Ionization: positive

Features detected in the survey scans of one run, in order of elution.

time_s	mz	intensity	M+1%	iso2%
1019	143.965	8.1e0	-	-
1019	226.188	3.1e1	-	-
1019	650.667	2.6e1	-	-
1019	211.174	2.4e1	-	-
1019	615.524	1.7e1	-	-
1019	558.483	1.3e1	-	-
1019	191.146	9.1e0	-	-
1020	414.278	1.9e1	-	-
1020	407.330	1.5e1	-	-
1020	578.566	3.5e1	-	-
1020	193.163	2.1e1	-	-
1020	392.304	1.6e1	-	-
1021	391.297	3.1e1	-	-
1021	149.025	1.0e1	-	-
1021	105.952	7.8e0	-	-
1021	540.551	2.6e1	-	-
1021	217.108	2.3e1	-	-
1021	559.496	1.3e1	-	-
1021	659.611	9.1e0	-	-
1022	554.553	2.7e1	-	-
1022	359.236	1.9e1	-	-
1022	612.618	1.2e1	-	-
1023	602.566	2.5e1	-	-
1023	510.505	1.9e1	-	-
1023	265.967	1.9e1	-	-
1023	657.601	1.6e1	-	-
1023	525.525	1.5e1	-	-
1023	558.506	1.1e1	-	-
1023	170.099	1.1e1	-	-
1023	734.756	9.1e0	-	-
1023	564.551	3.4e1	-	-
1023	112.089	1.2e1	-	-
1024	560.514	2.5e1	-	-
1024	563.521	2.4e1	-	-
1024	574.519	2.1e1	-	-
1024	629.580	1.9e1	-	-
1024	355.293	1.6e1	-	-
1024	173.080	1.4e1	-	-
1024	498.498	1.2e1	-	-
1024	171.152	1.0e1	-	-
1024	595.599	3.0e1	-	-
1024	546.490	2.1e1	-	-
1024	129.988	2.0e1	-	-
1024	555.542	1.9e1	-	-
1024	598.552	1.6e1	-	-
1024	737.581	8.1e0	-	-
1025	581.580	2.9e1	-	-
1025	419.322	2.1e1	-	-
1025	675.686	1.5e1	-	-
1025	927.234	9.1e0	-	-
1025	538.543	2.7e1	-	-
1025	574.530	2.6e1	-	-
1025	541.567	1.2e1	-	-
1025	758.684	7.7e0	-	-
1026	607.584	3.0e1	-	-
1026	661.640	2.5e1	-	-
1026	393.308	1.9e1	-	-
1026	102.089	1.6e1	-	-
1026	605.586	2.6e1	-	-
1027	588.552	3.4e1	-	-
1027	565.546	3.4e1	-	-
1027	589.538	2.8e1	-	-
1027	217.108	2.1e1	-	-
1027	679.668	2.0e1	-	-
1027	301.164	1.0e1	-	-
1027	534.508	2.7e1	-	-
1027	686.652	2.4e1	-	-
1027	535.502	2.2e1	-	-
1027	522.511	2.1e1	-	-
1027	513.514	8.1e0	-	-
1028	616.576	3.1e1	-	-
1028	692.706	2.5e1	-	-
1028	561.511	2.1e1	-	-
1028	105.955	1.5e1	-	-
1028	704.673	1.4e1	-	-
1028	702.673	2.6e1	-	-
1028	569.573	2.2e1	-	-
1029	548.525	3.4e1	-	-
1029	593.588	3.4e1	-	-
1029	226.957	3.1e1	-	-
1029	698.230	2.7e1	-	-
1029	672.633	2.6e1	62	-
1029	659.616	2.1e1	-	-
1029	639.581	1.6e1	-	-
1029	197.981	1.4e1	-	-
1029	385.289	7.0e0	-	-
1030	688.665	2.8e1	-	-
1030	577.546	2.4e1	-	-
1030	645.611	1.9e1	-	-
1030	678.679	3.4e1	-	-
1030	595.585	2.9e1	-	-
1030	215.131	2.6e1	-	-
1030	584.615	2.4e1	-	-
1030	265.969	2.2e1	-	-
1030	158.964	1.9e1	-	-
1030	406.329	1.7e1	-	-
1030	500.518	1.0e1	-	-
1031	624.652	3.4e1	-	-
1031	534.497	2.4e1	-	-
1031	542.555	2.0e1	-	-
1032	646.629	3.5e1	-	-
1032	660.647	3.3e1	-	-
1032	419.323	3.5e1	-	-
1032	638.646	3.3e1	-	-
1032	575.534	2.9e1	-	-
1032	671.626	1.8e1	-	-
1032	147.941	1.2e1	-	-
1033	652.666	3.1e1	-	-
1033	621.617	3.1e1	-	-
1033	546.514	1.9e1	-	-
1033	506.455	1.5e1	-	-
1033	693.724	1.3e1	-	-
1033	616.582	3.6e1	-	-
1033	536.522	3.3e1	-	-
1033	562.534	3.2e1	-	-
1033	674.649	3.2e1	-	-
1033	553.547	2.3e1	-	-
1033	560.519	2.1e1	-	-
1033	547.500	2.0e1	-	-
1033	669.595	1.9e1	-	-
1033	627.552	1.9e1	-	-
1033	694.713	1.8e1	-	-
1033	533.489	1.5e1	-	-
1034	644.612	3.0e1	-	-
1034	651.659	3.0e1	-	-
1034	676.681	2.9e1	-	-
1034	565.544	2.6e1	-	-
1034	514.547	1.5e1	-	-
1035	589.541	2.8e1	-	-
1035	539.537	2.3e1	-	-
1035	551.527	2.3e1	-	-
1035	629.551	2.3e1	-	-
1035	570.600	2.1e1	-	-
1035	105.955	8.1e0	-	-
1035	571.482	2.3e1	-	-
1035	265.961	2.2e1	-	-
1036	633.614	3.1e1	-	-
1036	549.508	2.3e1	-	-
1036	573.499	1.8e1	-	-
1036	558.510	1.7e1	-	-
1036	492.467	1.0e1	-	-
1036	112.019	6.1e0	-	-
1036	574.522	2.4e1	-	-
1036	112.088	1.3e1	-	-
1036	518.459	1.3e1	-	-
1037	129.989	2.4e1	-	-
1037	577.571	2.2e1	-	-
1037	136.020	1.3e1	-	-
1037	605.567	3.2e1	-	-
1037	103.960	2.4e1	-	-
1037	217.110	2.3e1	-	-
1038	567.564	2.9e1	-	-
1038	684.635	1.9e1	-	-
1038	583.602	1.7e1	-	-
1038	484.490	1.7e1	-	-
1038	574.535	3.5e1	-	-
1038	158.972	1.9e1	-	-
1038	530.466	1.7e1	-	-
1038	102.094	1.2e1	-	-
1039	577.544	3.2e1	-	-
1039	355.290	2.8e1	-	-
1039	751.512	1.1e1	-	-
1039	326.881	1.0e1	-	-
1039	628.578	2.9e1	-	-
1039	215.127	2.3e1	-	-
1039	124.088	1.3e1	-	-
1039	157.087	1.2e1	-	-
1039	105.957	1.1e1	-	-
1039	470.466	9.0e0	-	-
1039	745.599	8.3e0	-	-
1040	676.668	2.9e1	-	-
1040	257.132	1.1e1	-	-
1040	588.551	3.4e1	-	-
1040	686.636	2.9e1	-	-
1040	619.587	2.5e1	-	-
1040	508.489	2.2e1	-	-
1040	700.651	2.1e1	-	-
1040	391.289	1.6e1	-	-
1040	730.719	1.5e1	-	-
1040	555.568	1.5e1	-	-
1040	149.937	1.0e1	-	-
1040	103.132	6.1e0	-	-
1041	623.622	2.6e1	-	-
1041	547.521	1.6e1	-	-
1041	243.126	7.1e0	-	-
1041	184.985	6.1e0	-	-
1041	492.460	1.4e1	-	-
1041	491.420	9.1e0	-	-
1042	605.577	3.0e1	-	-
1042	559.494	2.3e1	-	-
1042	556.584	2.1e1	-	-
1042	742.691	1.1e1	-	-
1042	199.188	7.1e0	-	-
1042	534.512	2.8e1	-	-
1042	170.101	1.2e1	-	-
1043	593.570	3.4e1	-	-
1043	443.339	2.9e1	37	-
1043	339.341	2.7e1	-	-
1043	265.963	2.1e1	-	-
1043	553.534	2.0e1	-	-
1043	482.447	1.7e1	-	-
1043	680.722	1.7e1	-	-
1043	496.488	1.6e1	-	-
1043	756.749	1.3e1	-	-
1043	609.618	3.4e1	-	-
1043	595.601	2.9e1	-	-
1043	631.597	2.3e1	-	-
1043	520.483	1.9e1	-	-
1043	572.509	1.6e1	-	-
1044	688.678	2.9e1	-	-
1044	563.533	2.5e1	-	-
1044	585.515	1.7e1	-	-
1044	521.478	1.4e1	-	-
1044	112.086	9.1e0	-	-
1044	362.919	8.1e0	-	-
1044	468.456	8.1e0	-	-
1044	583.491	7.1e0	-	-
1044	522.504	2.7e1	-	-
1044	103.957	2.1e1	-	-
1044	528.556	1.7e1	-	-
1045	265.970	3.1e1	-	-
1045	644.626	2.3e1	-	-
1045	102.088	1.5e1	-	-
1045	483.490	5.1e0	-	-
1045	158.964	2.5e1	-	-
1045	613.531	1.9e1	-	-
1045	731.703	1.5e1	-	-
1045	147.935	1.0e1	-	-
1046	565.538	3.2e1	-	-
1046	599.525	1.9e1	-	-
1046	607.587	3.4e1	-	-
1046	129.992	1.9e1	-	-
1046	671.606	1.2e1	-	-
1047	158.970	2.9e1	-	-
1047	614.554	2.2e1	-	-
1047	520.483	2.0e1	-	-
1047	170.096	1.1e1	-	-
1047	706.690	1.9e1	-	-
1047	406.334	1.6e1	-	-
1047	711.682	1.4e1	-	-
1048	692.703	3.0e1	-	-
1048	583.594	2.7e1	-	-
1048	663.666	2.3e1	-	-
1048	391.294	1.5e1	-	-
1048	393.304	1.2e1	-	-
1048	419.303	7.1e0	-	-
1048	616.575	3.5e1	-	-
1048	688.665	2.7e1	-	-
1048	714.689	1.4e1	-	-
1049	146.982	3.0e1	-	-
1049	124.089	1.6e1	-	-
1049	740.679	1.5e1	-	-
1049	575.400	1.4e1	-	-
1049	511.492	1.1e1	-	-
1049	136.023	1.0e1	-	-
1049	301.169	1.0e1	-	-
1049	274.179	1.0e1	-	-
1049	502.464	8.1e0	-	-
1049	665.674	1.6e1	-	-
1049	498.501	1.6e1	-	-
1049	532.486	1.4e1	-	-
1049	111.022	1.4e1	-	-
1050	537.511	2.3e1	-	-
1050	560.503	2.1e1	-	-
1050	522.491	1.8e1	-	-
1050	721.741	1.2e1	-	-
1050	635.633	2.9e1	-	-
1051	660.631	3.4e1	-	-
1051	633.606	2.5e1	-	-
1051	619.591	3.0e1	-	-
1051	601.546	2.8e1	-	-
1052	582.586	3.4e1	-	-
1052	629.580	3.1e1	-	-
1052	215.132	2.0e1	-	-
1052	555.475	1.2e1	-	-
1052	628.576	2.9e1	-	-
1052	548.515	2.9e1	-	-
1052	617.569	2.7e1	-	-
1052	649.637	2.4e1	-	-
1052	520.489	1.7e1	-	-
1052	147.933	1.1e1	-	-
1052	481.451	7.0e0	-	-
1052	184.989	5.1e0	-	-
1053	561.508	2.2e1	-	-
1053	539.524	2.0e1	-	-
1053	647.625	1.9e1	-	-
1053	532.479	1.8e1	-	-
1053	498.504	1.2e1	-	-
1053	365.895	9.0e0	-	-
1053	103.130	7.0e0	-	-
1053	588.547	3.2e1	-	-
1053	581.579	2.3e1	-	-
1053	136.018	1.0e1	-	-
1054	648.646	3.4e1	-	-
1054	536.518	2.5e1	-	-
1054	554.564	3.4e1	-	-
1054	573.535	2.0e1	-	-
1054	112.090	2.0e1	-	-
1054	157.086	8.1e0	-	-
1054	111.017	6.1e0	-	-
1055	530.479	1.3e1	-	-
1055	480.461	1.0e1	-	-
1055	145.990	2.9e1	-	-
1055	572.517	1.7e1	-	-
1055	443.337	1.5e1	-	-
1055	304.983	1.4e1	-	-
1055	359.232	1.3e1	-	-
1056	630.595	3.0e1	-	-
1056	510.497	2.0e1	-	-
1056	523.499	1.8e1	-	-
1056	689.661	1.7e1	-	-
1056	147.989	1.7e1	-	-
1056	365.886	1.1e1	-	-
1057	621.606	3.2e1	-	-
1057	586.531	2.6e1	-	-
1057	577.543	2.6e1	-	-
1057	599.516	1.9e1	-	-
1058	550.535	2.9e1	-	-
1058	561.523	2.0e1	-	-
1058	525.526	1.5e1	-	-
1058	610.622	3.5e1	-	-
1058	573.508	2.7e1	-	-
1058	601.532	2.4e1	-	-
1058	535.498	1.8e1	-	-
1058	359.241	1.3e1	-	-
1059	633.595	2.8e1	-	-
1059	401.943	2.7e1	-	-
1059	770.851	2.4e1	-	-
1059	496.479	1.7e1	-	-
1059	570.584	1.7e1	-	-
1059	577.551	2.4e1	-	-
1059	642.588	2.1e1	-	-
1060	469.926	3.2e1	-	-
1060	540.543	2.9e1	-	-
1060	702.863	2.5e1	-	-
1060	611.515	1.9e1	-	-
1060	553.552	2.9e1	-	-
1060	583.606	2.1e1	-	-
1060	605.896	2.0e1	-	-
1060	294.937	8.1e0	-	-
1061	550.529	3.5e1	-	-
1061	546.504	1.9e1	-	-
1061	741.877	1.5e1	-	-
1061	339.350	1.2e1	-	-
1061	229.142	1.1e1	-	-
1061	100.114	6.6e0	-	-
1061	870.778	1.5e1	-	-
1062	579.570	3.3e1	-	-
1062	600.549	1.9e1	-	-
1062	273.176	3.3e1	-	-
1062	660.650	3.2e1	-	-
1062	588.528	3.0e1	-	-
1062	575.532	2.8e1	-	-
1062	637.643	2.3e1	-	-
1062	609.444	2.1e1	-	-
1063	595.592	3.4e1	-	-
1063	607.589	3.2e1	-	-
1063	644.599	3.1e1	-	-
1063	567.565	2.9e1	-	-
1063	672.638	2.8e1	-	-
1063	565.546	2.5e1	-	-
1063	634.885	2.5e1	-	-
1063	688.676	2.4e1	-	-
1063	755.763	1.0e1	-	-
1063	630.585	3.6e1	-	-
1063	601.537	2.9e1	-	-
1063	654.629	2.3e1	-	-
1063	326.882	1.8e1	-	-
1063	520.495	1.7e1	-	-
1063	506.469	1.5e1	-	-
1063	102.129	1.4e1	-	-
1064	638.654	3.6e1	-	-
1064	589.536	3.5e1	-	-
1064	537.510	2.4e1	-	-
1064	670.617	2.1e1	-	-
1064	677.666	1.8e1	-	-
1064	492.458	1.2e1	-	-
1064	102.089	9.5e0	-	-
1064	538.534	3.5e1	-	-
1064	615.552	3.1e1	-	-
1064	545.484	1.8e1	-	-
1065	526.528	2.8e1	-	-
1065	607.600	2.7e1	-	-
1065	665.657	2.7e1	-	-
1065	539.540	2.1e1	-	-
1065	525.524	2.1e1	-	-
1065	656.626	2.0e1	-	-
1065	571.499	1.6e1	-	-
1065	147.987	1.5e1	-	-
1065	232.017	1.4e1	-	-
1065	674.647	3.4e1	-	-
1065	619.584	3.3e1	-	-
1065	559.502	2.2e1	-	-
1065	512.517	1.9e1	-	-
1066	534.501	3.4e1	-	-
1066	522.506	2.5e1	-	-
1066	561.502	2.4e1	-	-
1066	217.110	2.0e1	-	-
1067	600.540	2.2e1	-	-
1068	704.709	2.0e1	-	-
